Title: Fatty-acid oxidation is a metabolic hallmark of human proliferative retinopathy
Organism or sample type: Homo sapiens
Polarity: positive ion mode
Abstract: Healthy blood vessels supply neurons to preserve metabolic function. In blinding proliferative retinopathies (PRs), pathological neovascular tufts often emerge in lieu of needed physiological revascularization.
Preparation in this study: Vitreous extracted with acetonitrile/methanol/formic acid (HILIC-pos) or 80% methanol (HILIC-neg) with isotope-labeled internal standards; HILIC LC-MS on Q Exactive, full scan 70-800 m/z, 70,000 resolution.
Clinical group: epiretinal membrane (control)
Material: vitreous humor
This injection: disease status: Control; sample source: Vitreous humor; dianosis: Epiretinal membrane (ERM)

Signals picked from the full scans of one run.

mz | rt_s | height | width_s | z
77.039 | 322 | 1.0e5 | 4 | -
173.081 | 322 | 9.0e4 | 20 | -
127.075 | 322 | 6.7e4 | 4 | -
138.995 | 323 | 1.3e6 | 2 | -
113.964 | 323 | 1.0e6 | 3 | -
550.629 | 323 | 9.5e5 | 5 | 1
154.990 | 323 | 6.2e5 | 3 | -
159.969 | 323 | 5.7e5 | 3 | -
180.990 | 323 | 5.3e5 | 4 | -
131.930 | 323 | 4.8e5 | 3 | -
174.953 | 323 | 4.4e5 | 3 | -
89.507 | 323 | 4.3e5 | 2 | -
139.988 | 323 | 3.7e5 | 2 | -
97.969 | 323 | 3.4e5 | 4 | -
111.020 | 323 | 3.0e5 | 3 | -
139.963 | 323 | 2.9e5 | 4 | -
203.931 | 323 | 2.8e5 | 9 | -
181.988 | 323 | 2.0e5 | 4 | -
213.983 | 323 | 2.0e5 | 4 | -
224.012 | 323 | 1.7e5 | 3 | -
183.986 | 323 | 1.7e5 | 2 | -
109.022 | 323 | 1.4e5 | 7 | -
141.983 | 323 | 1.4e5 | 7 | -
174.957 | 323 | 1.3e5 | 7 | -
227.166 | 323 | 1.2e5 | 5 | -
254.986 | 323 | 1.0e5 | 5 | -
97.514 | 323 | 9.3e4 | 3 | -
121.966 | 323 | 8.7e4 | 21 | -
142.962 | 323 | 1.6e5 | 3 | -
505.390 | 323 | 1.4e5 | 4 | 2
100.112 | 324 | 6.1e5 | 4 | 1
522.597 | 324 | 3.2e5 | 4 | 1
272.233 | 324 | 1.3e5 | 4 | -
475.326 | 324 | 8.5e4 | 3 | -
228.173 | 324 | 6.5e5 | 5 | 1
265.131 | 324 | 1.8e5 | 4 | -
227.565 | 324 | 1.2e5 | 5 | -
244.957 | 324 | 1.0e5 | 4 | -
448.337 | 324 | 8.9e4 | 6 | -
226.789 | 324 | 7.6e4 | 4 | -
181.053 | 325 | 3.9e5 | 6 | -
205.063 | 325 | 9.1e4 | 5 | -
453.344 | 325 | 8.0e4 | 3 | -
470.350 | 325 | 6.7e4 | 4 | 2
203.035 | 325 | 2.4e5 | 5 | -
312.130 | 325 | 1.5e5 | 3 | -
334.112 | 325 | 1.4e5 | 5 | -
163.042 | 325 | 8.4e4 | 6 | -
205.073 | 326 | 1.1e5 | 6 | -
205.072 | 326 | 8.2e4 | 9 | -
184.986 | 326 | 5.0e5 | 3 | -
494.566 | 326 | 8.7e4 | 4 | 1
155.054 | 327 | 4.9e5 | 4 | -
165.114 | 327 | 3.3e5 | 5 | -
668.619 | 327 | 1.5e5 | 4 | 1
77.039 | 327 | 7.7e4 | 3 | -
696.650 | 327 | 9.5e4 | 5 | 1
186.076 | 328 | 4.4e5 | 9 | -
226.082 | 328 | 2.7e5 | 4 | -
248.064 | 328 | 1.7e5 | 4 | -
168.066 | 328 | 8.3e4 | 13 | -
491.374 | 328 | 8.2e4 | 7 | -
204.087 | 329 | 8.0e5 | 10 | 1
152.057 | 329 | 5.4e5 | 3 | -
174.039 | 329 | 4.2e5 | 3 | -
222.097 | 329 | 3.8e5 | 7 | -
138.055 | 329 | 2.1e5 | 13 | -
112.051 | 329 | 1.3e5 | 4 | -
126.055 | 329 | 1.2e5 | 10 | -
77.039 | 329 | 8.0e4 | 2 | -
278.009 | 329 | 7.5e4 | 6 | -
267.155 | 329 | 1.3e5 | 7 | -
640.588 | 329 | 7.6e4 | 4 | 1
113.964 | 330 | 1.3e6 | 2 | -
159.969 | 330 | 6.7e5 | 2 | -
180.990 | 330 | 6.3e5 | 2 | -
174.953 | 330 | 6.1e5 | 2 | -
139.988 | 330 | 4.7e5 | 2 | -
89.507 | 330 | 4.4e5 | 2 | -
97.969 | 330 | 4.0e5 | 3 | -
139.963 | 330 | 3.7e5 | 3 | -
186.981 | 330 | 3.4e5 | 2 | -
111.020 | 330 | 2.9e5 | 2 | -
181.988 | 330 | 2.6e5 | 2 | -
213.983 | 330 | 2.6e5 | 2 | -
143.959 | 330 | 2.4e5 | 2 | -
224.012 | 330 | 2.1e5 | 2 | -
183.986 | 330 | 2.0e5 | 2 | -
213.960 | 330 | 1.9e5 | 2 | -
142.962 | 330 | 1.8e5 | 3 | -
109.022 | 330 | 1.8e5 | 3 | -
272.982 | 330 | 1.7e5 | 8 | -
97.514 | 330 | 1.7e5 | 2 | -
141.983 | 330 | 1.6e5 | 2 | -
99.014 | 330 | 1.3e5 | 3 | -
112.018 | 330 | 1.2e5 | 3 | -
283.011 | 330 | 1.2e5 | 8 | -
99.512 | 330 | 1.2e5 | 2 | -
278.032 | 330 | 1.0e5 | 6 | -
170.961 | 330 | 9.7e4 | 4 | -
142.991 | 330 | 6.8e4 | 4 | -
154.990 | 330 | 9.7e5 | 2 | -
131.930 | 330 | 7.3e5 | 2 | -
140.962 | 330 | 2.5e5 | 2 | -
140.996 | 330 | 2.4e5 | 3 | -
142.959 | 330 | 1.7e5 | 2 | -
174.957 | 330 | 1.5e5 | 3 | -
486.823 | 330 | 9.2e4 | 3 | -
215.980 | 330 | 9.1e4 | 3 | -
527.849 | 330 | 8.9e4 | 4 | -
330.140 | 331 | 1.5e5 | 8 | -
260.053 | 331 | 1.3e5 | 9 | -
158.096 | 331 | 2.2e5 | 8 | 1
336.098 | 331 | 1.7e5 | 6 | -
189.094 | 332 | 1.3e5 | 10 | -
205.064 | 332 | 8.6e4 | 2 | -
106.050 | 332 | 7.4e4 | 12 | -
74.096 | 332 | 1.3e6 | 8 | -
527.403 | 332 | 1.4e5 | 4 | 2
376.267 | 332 | 1.2e5 | 8 | 1
214.084 | 333 | 1.6e5 | 6 | -
192.024 | 333 | 1.2e5 | 7 | -
351.069 | 333 | 1.1e5 | 5 | -
205.063 | 333 | 9.3e4 | 3 | -
295.102 | 333 | 8.7e4 | 9 | -
172.956 | 334 | 1.3e6 | 4 | -
113.964 | 334 | 1.1e6 | 3 | -
154.990 | 334 | 7.5e5 | 3 | -
180.990 | 334 | 4.9e5 | 4 | -
174.953 | 334 | 4.1e5 | 3 | -
139.988 | 334 | 3.9e5 | 3 | -
97.969 | 334 | 3.6e5 | 3 | -
131.930 | 334 | 3.5e5 | 4 | -
213.983 | 334 | 2.0e5 | 5 | -
143.959 | 334 | 1.9e5 | 5 | -
140.996 | 334 | 1.8e5 | 4 | -
142.962 | 334 | 1.5e5 | 5 | -
141.983 | 334 | 1.5e5 | 4 | -
110.521 | 334 | 1.4e5 | 3 | -
133.927 | 334 | 1.2e5 | 4 | -
145.954 | 334 | 7.4e4 | 4 | -
139.963 | 334 | 3.1e5 | 4 | -
186.981 | 334 | 2.2e5 | 5 | -
111.020 | 335 | 2.5e5 | 5 | -
99.512 | 335 | 1.1e5 | 4 | -
174.957 | 335 | 7.7e4 | 5 | -
89.507 | 336 | 2.5e5 | 4 | -
136.062 | 336 | 1.7e5 | 4 | -
159.969 | 336 | 6.0e5 | 5 | -
224.012 | 336 | 2.2e5 | 5 | -
203.053 | 337 | 9.3e5 | 2 | -
162.076 | 337 | 7.1e5 | 4 | -
130.050 | 337 | 4.8e5 | 2 | -
144.066 | 337 | 3.3e5 | 2 | -
326.378 | 337 | 2.5e5 | 6 | 1
513.388 | 337 | 9.4e4 | 7 | 2
127.039 | 337 | 7.9e4 | 2 | -
523.855 | 337 | 7.7e4 | 10 | -
388.394 | 337 | 1.1e5 | 3 | 1
348.326 | 338 | 6.9e4 | 4 | -
327.201 | 339 | 8.1e5 | 5 | 1
236.201 | 339 | 1.4e5 | 4 | -
367.238 | 340 | 5.3e5 | 4 | 1
298.347 | 340 | 3.8e5 | 5 | 1
80.948 | 340 | 2.3e5 | 7 | -
360.363 | 340 | 2.3e5 | 7 | -
337.249 | 340 | 7.1e4 | 4 | -
113.964 | 341 | 1.2e6 | 2 | -
172.956 | 341 | 9.4e5 | 2 | -
154.990 | 341 | 9.2e5 | 2 | -
98.512 | 341 | 7.8e5 | 2 | -
180.990 | 341 | 4.6e5 | 2 | -
159.969 | 341 | 4.5e5 | 2 | -
97.969 | 341 | 3.9e5 | 2 | -
131.930 | 341 | 3.4e5 | 2 | -
174.953 | 341 | 3.1e5 | 2 | -
139.963 | 341 | 2.8e5 | 2 | -
89.507 | 341 | 2.5e5 | 2 | -
143.959 | 341 | 1.8e5 | 3 | -
181.988 | 341 | 1.8e5 | 3 | -
99.080 | 342 | 3.4e5 | 16 | 1
214.084 | 342 | 1.8e5 | 7 | -
549.416 | 342 | 1.4e5 | 4 | 2
299.162 | 342 | 1.2e5 | 4 | -
277.090 | 342 | 9.9e4 | 6 | -
264.269 | 342 | 8.5e4 | 3 | -
139.988 | 343 | 1.3e6 | 4 | -
332.331 | 343 | 1.2e6 | 5 | 1
139.963 | 343 | 1.1e6 | 3 | -
186.981 | 343 | 1.0e6 | 3 | -
97.969 | 343 | 1.0e6 | 2 | -
89.507 | 343 | 9.8e5 | 2 | -
181.988 | 343 | 7.7e5 | 3 | -
131.930 | 343 | 6.6e5 | 2 | -
224.012 | 343 | 6.0e5 | 3 | -
174.953 | 343 | 5.7e5 | 2 | -
183.986 | 343 | 5.2e5 | 3 | -
142.962 | 343 | 4.9e5 | 3 | -
213.983 | 343 | 2.5e5 | 3 | -
129.959 | 343 | 2.0e5 | 3 | -
133.927 | 343 | 1.9e5 | 3 | -
110.520 | 343 | 1.4e5 | 4 | -
128.951 | 343 | 1.1e5 | 3 | -
169.977 | 343 | 9.6e4 | 3 | -
414.431 | 343 | 1.0e5 | 5 | -
130.966 | 343 | 9.8e4 | 4 | -
236.939 | 344 | 7.0e4 | 25 | -
244.079 | 345 | 8.2e5 | 5 | 1
204.087 | 345 | 1.7e5 | 6 | -
270.316 | 345 | 1.7e5 | 6 | 1
186.076 | 345 | 1.0e5 | 7 | -
250.253 | 345 | 8.0e4 | 5 | -
110.020 | 346 | 9.2e5 | 2 | -
138.995 | 346 | 7.3e5 | 3 | -
139.988 | 346 | 3.0e5 | 2 | -
186.981 | 346 | 2.1e5 | 3 | -
139.963 | 346 | 2.0e5 | 3 | -
181.988 | 346 | 1.7e5 | 2 | -
535.400 | 346 | 1.2e5 | 7 | 2
158.961 | 346 | 1.1e5 | 2 | -
183.986 | 346 | 9.6e4 | 3 | -
208.944 | 346 | 7.5e4 | 3 | -
126.091 | 347 | 4.1e5 | 4 | 1
375.285 | 347 | 1.6e5 | 5 | 1
143.118 | 347 | 1.1e5 | 5 | -
112.051 | 347 | 5.7e5 | 4 | -
262.180 | 347 | 3.9e5 | 6 | -
125.107 | 347 | 2.0e5 | 5 | -
280.091 | 348 | 1.5e5 | 3 | -
258.109 | 348 | 1.2e5 | 4 | -
206.190 | 348 | 7.7e4 | 4 | -
296.170 | 349 | 1.8e5 | 4 | -
306.243 | 349 | 7.7e4 | 4 | -
262.038 | 349 | 1.6e5 | 5 | -
320.204 | 349 | 1.3e5 | 12 | -
233.190 | 350 | 2.0e5 | 8 | 1
286.311 | 350 | 1.5e5 | 3 | -
364.121 | 351 | 5.5e5 | 3 | -
165.114 | 351 | 5.2e5 | 27 | -
162.076 | 351 | 1.9e5 | 2 | -
571.429 | 351 | 1.8e5 | 4 | 2
181.988 | 351 | 1.3e5 | 3 | -
140.996 | 351 | 1.2e5 | 3 | -
226.012 | 351 | 6.9e4 | 5 | -
182.048 | 351 | 2.5e5 | 5 | -
228.269 | 351 | 1.8e5 | 4 | -
246.095 | 351 | 1.3e5 | 6 | -
358.368 | 351 | 1.0e5 | 4 | 1
188.054 | 352 | 3.0e5 | 4 | -
202.217 | 352 | 1.9e5 | 4 | 1
256.264 | 352 | 1.3e5 | 6 | 1
217.068 | 352 | 3.1e5 | 5 | -
340.394 | 352 | 3.0e5 | 4 | 1
184.064 | 353 | 1.6e5 | 5 | -
173.081 | 353 | 8.0e4 | 6 | -
186.222 | 353 | 4.7e5 | 16 | 1
258.279 | 354 | 6.3e5 | 4 | 1
342.373 | 354 | 1.3e5 | 4 | -
259.202 | 354 | 9.2e4 | 6 | -
372.244 | 354 | 8.8e4 | 5 | -
242.284 | 354 | 2.3e5 | 5 | 1
214.084 | 354 | 1.2e5 | 7 | -
130.050 | 354 | 1.2e5 | 2 | -
244.206 | 354 | 9.5e4 | 4 | -
358.228 | 354 | 9.1e4 | 4 | -
203.053 | 355 | 7.3e5 | 2 | -
162.076 | 355 | 6.7e5 | 2 | -
227.175 | 355 | 6.5e5 | 2 | -
312.363 | 355 | 4.7e5 | 4 | 1
114.066 | 355 | 4.4e5 | 2 | -
144.066 | 355 | 3.2e5 | 2 | -
125.986 | 355 | 2.5e5 | 37 | -
118.086 | 355 | 1.7e5 | 2 | -
170.092 | 355 | 1.2e5 | 3 | -
139.988 | 355 | 9.3e4 | 4 | -
145.050 | 355 | 8.1e4 | 3 | -
127.039 | 355 | 8.1e4 | 2 | -
232.206 | 355 | 7.1e4 | 4 | -
126.055 | 355 | 6.9e4 | 4 | -
200.237 | 355 | 1.0e6 | 3 | 1
272.258 | 355 | 2.2e5 | 4 | 1
557.414 | 355 | 1.4e5 | 5 | 2
487.178 | 356 | 3.5e5 | 4 | 1
264.232 | 356 | 3.0e5 | 4 | 1
282.049 | 356 | 1.8e5 | 5 | -
509.161 | 356 | 1.5e5 | 3 | -
158.190 | 356 | 7.6e4 | 7 | -
298.347 | 356 | 7.1e4 | 4 | -
245.186 | 356 | 6.8e5 | 4 | 1
224.012 | 356 | 1.6e5 | 2 | -
416.374 | 356 | 1.3e5 | 4 | 1
318.300 | 356 | 1.1e5 | 6 | -
428.373 | 356 | 1.1e5 | 4 | -
314.342 | 357 | 1.8e5 | 4 | 1
89.035 | 357 | 1.6e5 | 4 | -
340.260 | 357 | 2.3e5 | 4 | 1
371.228 | 358 | 5.0e5 | 5 | 1
212.118 | 358 | 1.0e5 | 4 | -
284.331 | 358 | 9.1e5 | 4 | 1
277.090 | 359 | 5.3e5 | 6 | 1
122.096 | 359 | 2.5e5 | 52 | -
593.442 | 359 | 1.4e5 | 4 | 2
152.043 | 359 | 7.1e4 | 4 | -
160.097 | 359 | 6.7e4 | 11 | -
184.986 | 360 | 2.2e5 | 2 | -
181.988 | 360 | 1.1e5 | 4 | -
185.103 | 360 | 1.1e5 | 4 | -
383.197 | 360 | 8.3e4 | 4 | -
140.996 | 360 | 8.1e4 | 3 | -
230.140 | 360 | 5.9e5 | 85 | -
167.013 | 360 | 1.6e5 | 95 | -
214.085 | 360 | 1.2e5 | 7 | -
219.174 | 361 | 5.9e5 | 4 | 1
290.269 | 361 | 3.9e5 | 5 | 1
288.290 | 361 | 1.3e5 | 20 | -
135.003 | 361 | 8.9e4 | 20 | -
339.207 | 361 | 7.6e5 | 3 | 1
374.327 | 361 | 3.5e5 | 4 | 1
297.140 | 361 | 1.1e5 | 3 | -
286.311 | 361 | 1.1e5 | 4 | -
263.074 | 362 | 8.9e5 | 6 | 1
274.274 | 362 | 7.1e4 | 4 | -
244.227 | 363 | 1.4e5 | 4 | -
221.046 | 363 | 1.3e5 | 6 | -
169.986 | 363 | 1.2e6 | 8 | -
311.156 | 363 | 1.2e6 | 3 | 1
206.139 | 363 | 1.1e5 | 13 | -
355.368 | 363 | 7.6e4 | 4 | -
188.152 | 364 | 3.9e5 | 4 | 1
294.243 | 364 | 2.6e5 | 3 | 1
200.201 | 364 | 1.6e5 | 4 | -
579.427 | 364 | 1.6e5 | 6 | 2
386.399 | 364 | 1.3e5 | 3 | 1
128.131 | 364 | 1.2e5 | 4 | -
199.063 | 364 | 1.2e5 | 4 | -
214.084 | 364 | 1.3e5 | 5 | -
148.004 | 365 | 7.8e5 | 6 | -
87.055 | 365 | 6.0e5 | 15 | -
112.051 | 365 | 4.1e5 | 4 | -
289.228 | 365 | 3.2e5 | 4 | 1
273.019 | 365 | 1.6e5 | 4 | -
111.055 | 365 | 8.2e4 | 7 | -
345.983 | 365 | 6.9e4 | 4 | -
295.151 | 365 | 8.7e5 | 4 | 1
108.011 | 365 | 4.6e5 | 5 | -
258.109 | 365 | 3.3e5 | 4 | -
162.041 | 365 | 3.1e5 | 4 | -
398.033 | 365 | 2.3e5 | 4 | -
420.015 | 365 | 2.2e5 | 5 | -
251.037 | 365 | 2.0e5 | 4 | -
167.049 | 365 | 1.5e5 | 4 | -
295.001 | 365 | 1.2e5 | 5 | -
214.085 | 365 | 1.2e5 | 9 | -
451.953 | 365 | 1.2e5 | 5 | -
304.956 | 365 | 9.7e4 | 6 | -
773.078 | 365 | 7.2e4 | 3 | -
251.075 | 365 | 6.8e4 | 4 | -
101.071 | 366 | 6.1e5 | 7 | -
220.968 | 366 | 2.7e5 | 7 | -
364.121 | 366 | 2.5e5 | 4 | -
523.048 | 366 | 1.5e5 | 4 | -
127.021 | 366 | 1.3e5 | 5 | -
429.971 | 366 | 1.2e5 | 4 | -
545.030 | 366 | 7.5e4 | 3 | -
182.190 | 366 | 5.3e5 | 4 | 1
147.076 | 366 | 4.4e5 | 4 | -
258.279 | 366 | 3.5e5 | 4 | 1
280.091 | 366 | 3.0e5 | 5 | -
463.979 | 366 | 1.4e5 | 5 | -
441.997 | 366 | 1.3e5 | 5 | -
326.938 | 366 | 1.3e5 | 6 | -
327.207 | 366 | 1.3e5 | 3 | -
162.076 | 366 | 1.2e5 | 6 | -
123.055 | 367 | 1.1e5 | 4 | -
473.935 | 367 | 1.0e5 | 5 | -
381.080 | 367 | 8.5e4 | 5 | -
262.238 | 367 | 6.9e4 | 3 | -
316.983 | 367 | 2.2e5 | 7 | -
261.995 | 367 | 8.9e4 | 7 | -
261.971 | 367 | 8.8e4 | 7 | -
327.337 | 367 | 7.1e4 | 3 | -
467.137 | 368 | 1.8e5 | 9 | -
615.456 | 368 | 1.8e5 | 4 | 2
157.170 | 368 | 1.4e5 | 16 | -
311.197 | 368 | 1.1e5 | 4 | -
129.441 | 368 | 7.2e4 | 2 | -
300.290 | 369 | 1.5e5 | 4 | -
184.170 | 369 | 1.1e5 | 4 | -
200.092 | 369 | 8.3e4 | 4 | -
215.139 | 369 | 1.5e5 | 4 | -
148.112 | 369 | 8.3e4 | 3 | -
187.079 | 369 | 7.5e4 | 6 | -
101.071 | 370 | 7.1e5 | 3 | -
131.930 | 370 | 8.3e4 | 8 | -
244.079 | 370 | 4.5e5 | 6 | 1
184.986 | 370 | 1.5e5 | 3 | -
275.009 | 370 | 1.1e5 | 5 | -
313.191 | 370 | 7.4e4 | 4 | -
141.001 | 371 | 9.8e5 | 5 | -
187.144 | 371 | 7.3e5 | 2 | -
